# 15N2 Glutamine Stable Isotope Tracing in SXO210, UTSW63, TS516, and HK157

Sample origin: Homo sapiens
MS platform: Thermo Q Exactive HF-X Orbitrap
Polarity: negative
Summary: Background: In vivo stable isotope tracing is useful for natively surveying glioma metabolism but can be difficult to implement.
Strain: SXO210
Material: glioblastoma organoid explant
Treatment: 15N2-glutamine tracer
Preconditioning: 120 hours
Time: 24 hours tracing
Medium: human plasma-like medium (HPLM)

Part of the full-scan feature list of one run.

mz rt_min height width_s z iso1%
283.258 2.64 8.7e4 9 - -
301.218 2.64 8.6e4 22 - -
156.001 2.66 6.0e5 106 - -
184.984 2.66 4.4e5 283 - -
105.920 2.66 1.9e5 10 - -
140.986 2.66 1.6e5 14 - -
203.129 2.66 1.4e5 24 - -
177.056 2.66 1.1e5 17 - -
87.010 2.66 1.0e5 14 - -
308.154 2.66 9.9e4 9 - -
96.985 2.68 4.1e5 115 - -
166.059 2.68 1.3e5 10 - -
400.263 2.68 1.3e5 19 - -
173.008 2.68 1.2e5 15 - -
184.991 2.68 1.2e5 13 - -
262.096 2.70 1.6e5 34 - -
172.062 2.70 7.3e4 9 - -
255.238 2.72 2.7e5 75 - -
188.952 2.72 1.5e5 25 - -
187.134 2.72 1.5e5 13 - -
297.047 2.72 1.4e5 96 - -
213.077 2.72 1.3e5 14 - -
501.282 2.72 1.3e5 16 - -
187.001 2.72 1.3e5 84 - -
283.256 2.72 1.2e5 31 - -
136.943 2.72 1.1e5 9 - -
99.020 2.72 1.1e5 11 - -
149.945 2.72 6.9e4 10 - -
164.035 2.74 4.6e5 31 - -
129.019 2.74 1.8e5 98 - -
773.534 2.74 1.6e5 42 - -
308.187 2.74 1.5e5 72 - -
262.035 2.74 1.5e5 11 - -
700.502 2.74 1.3e5 26 - -
183.066 2.74 1.3e5 14 - -
87.047 2.74 1.2e5 30 - -
194.940 2.74 1.1e5 8 - -
163.004 2.74 1.1e5 18 - -
201.077 2.75 2.2e5 51 - -
163.077 2.75 1.7e5 17 - -
138.020 2.75 1.7e5 54 - -
166.059 2.75 1.6e5 7 - -
132.954 2.75 1.1e5 20 - -
336.227 2.75 9.4e4 11 - -
476.165 2.75 9.4e4 6 - -
135.942 2.77 2.0e5 25 - -
723.518 2.77 1.2e5 17 - -
746.514 2.77 1.2e5 35 - -
780.593 2.77 1.0e5 17 - -
94.963 2.79 6.0e5 13 - -
285.126 2.79 3.6e5 50 1 26
179.989 2.79 2.2e5 35 - -
84.991 2.79 1.8e5 38 - -
427.290 2.79 1.5e5 24 - -
179.035 2.79 1.4e5 26 - -
273.065 2.79 1.4e5 20 - -
291.161 2.79 1.2e5 31 - -
137.971 2.79 1.1e5 24 - -
137.036 2.79 1.1e5 19 - -
792.596 2.79 1.0e5 6 - -
825.585 2.79 8.6e4 7 - -
169.098 2.81 7.4e5 100 - -
138.941 2.81 3.5e5 67 - -
118.030 2.81 1.6e5 18 - -
248.085 2.81 1.4e5 16 - -
341.196 2.81 9.8e4 24 - -
349.202 2.81 9.1e4 6 - -
193.051 2.81 7.9e4 9 - -
187.061 2.83 3.2e5 39 - -
255.114 2.83 2.3e5 32 - -
242.070 2.83 1.1e5 13 - -
210.065 2.83 1.1e5 15 - -
283.176 2.83 6.6e4 19 - -
94.964 2.85 8.4e5 9 - -
94.997 2.85 4.7e5 13 - -
255.064 2.85 4.4e5 31 - -
257.006 2.85 3.1e5 22 - -
135.916 2.85 2.9e5 13 - -
137.911 2.85 1.2e5 48 - -
203.093 2.85 1.1e5 17 - -
120.046 2.85 9.9e4 10 - -
141.056 2.85 9.4e4 11 - -
301.033 2.87 8.0e5 31 1 18
94.987 2.87 1.7e5 14 - -
229.164 2.87 1.3e5 22 - -
200.912 2.87 1.3e5 18 - -
154.966 2.87 1.2e5 35 - -
155.071 2.87 1.2e5 82 - -
167.038 2.87 1.2e5 31 - -
166.015 2.87 9.6e4 8 - -
77.970 2.89 3.8e5 104 - -
79.957 2.89 1.8e5 10 - -
71.014 2.89 1.6e5 25 - -
225.200 2.89 1.6e5 10 - -
462.759 2.89 1.3e5 14 - -
95.025 2.89 1.3e5 24 - -
765.529 2.89 9.7e4 13 - -
725.515 2.89 6.8e4 7 - -
176.984 2.91 5.8e5 69 - -
130.957 2.91 2.4e5 134 - -
